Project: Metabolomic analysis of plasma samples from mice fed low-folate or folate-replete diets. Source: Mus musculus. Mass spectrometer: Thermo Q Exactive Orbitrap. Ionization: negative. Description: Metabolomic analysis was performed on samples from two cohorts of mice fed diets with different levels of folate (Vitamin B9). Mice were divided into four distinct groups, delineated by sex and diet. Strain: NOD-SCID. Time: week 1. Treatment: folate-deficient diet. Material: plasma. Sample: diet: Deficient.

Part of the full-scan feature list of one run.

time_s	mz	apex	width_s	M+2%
900	94.981	3.2e6	12	-
906	166.055	1.2e6	10	-
911	94.981	3.2e6	5	-
912	91.022	5.9e5	24	-
917	112.938	5.4e5	11	-
918	94.981	3.3e6	10	-
928	94.981	3.3e6	10	-
928	166.055	1.2e6	22	-
929	91.022	6.3e5	16	-
936	166.055	1.2e6	6	-
939	91.022	6.7e5	20	-
947	166.055	1.2e6	11	-
947	238.892	7.7e5	18	-
956	166.055	1.2e6	17	-
966	94.981	3.3e6	60	-
967	166.055	1.2e6	9	-
978	166.055	1.2e6	17	-
978	91.022	6.3e5	27	-
990	94.981	3.3e6	5	-
990	91.022	6.9e5	12	-
993	154.948	1.4e6	167	-
994	94.981	3.4e6	24	-
995	172.958	2.9e6	171	-
995	166.055	1.2e6	15	-
999	91.022	6.9e5	15	-
1000	232.925	7.8e5	139	-
1013	91.022	5.8e5	5	-
1018	94.981	3.3e6	11	-
1020	91.022	6.3e5	6	-
1029	91.022	6.9e5	27	-
1031	89.025	5.1e5	113	-
1033	166.055	1.2e6	5	-
1040	94.981	3.2e6	16	-
1052	94.981	3.2e6	60	-
1052	166.055	1.1e6	24	-
1062	162.961	2.4e6	7	-
1073	166.958	5.0e6	7	-
1074	189.943	8.7e5	22	-
1076	334.897	4.2e7	18	2
1076	268.925	1.6e7	18	2
1076	612.800	8.6e6	16	3
1076	559.816	1.7e6	16	-
1076	202.953	1.6e6	20	-
1076	632.796	1.4e6	14	-
1076	272.922	1.4e6	18	-
1076	771.749	1.2e6	15	-
1076	204.971	1.1e6	21	-
1076	163.964	9.6e5	20	-
1076	791.744	9.2e5	16	-
1076	310.936	6.4e5	17	-
1076	162.968	5.4e5	18	-
1076	908.712	4.8e5	14	-
1076	416.900	4.7e5	16	-
1076	376.908	4.7e5	18	-
1077	228.932	7.7e7	20	1
1077	400.869	4.2e7	16	2
1077	294.904	3.7e7	18	2
1077	122.968	3.5e7	22	1
1077	188.940	3.4e7	21	-
1077	440.861	1.8e7	16	3
1077	347.887	1.3e7	14	-
1077	140.978	1.1e7	25	-
1077	206.950	1.1e7	22	1
1077	506.833	1.0e7	16	3
1077	367.883	1.0e7	15	-
1077	100.986	8.8e6	27	-
1077	546.825	5.7e6	16	-
1077	824.730	5.6e6	15	5
1077	930.695	2.4e6	16	6
1077	665.781	1.2e6	16	-
1077	314.901	1.2e6	14	-
1077	685.779	1.2e6	16	-
1077	145.984	1.2e6	20	-
1077	579.812	1.1e6	13	-
1077	144.976	1.0e6	24	-
1077	652.792	1.0e6	14	-
1077	401.371	1.0e6	14	-
1077	164.965	8.6e5	18	-
1077	270.943	7.0e5	20	-
1077	484.851	5.9e5	17	-
1078	166.958	5.8e6	15	-
1078	184.968	4.2e6	24	2
1078	96.988	2.2e6	23	-
1078	738.761	1.3e6	16	-
1078	844.728	7.2e5	22	-
1078	864.724	4.9e5	14	-
1078	190.944	4.6e5	20	-
1080	162.960	7.6e7	15	-
1080	312.915	8.1e6	18	-
1080	718.765	3.0e6	16	-
1080	80.012	1.4e6	22	-
1080	348.388	1.1e6	15	-
1080	246.943	1.0e6	17	-
1080	368.385	8.8e5	14	-
1080	91.022	8.5e5	52	-
1080	453.851	8.4e5	15	-
1080	228.920	6.3e5	17	-
1080	526.829	5.2e5	16	-
1081	82.975	6.4e5	20	-
1081	228.923	5.6e5	20	-
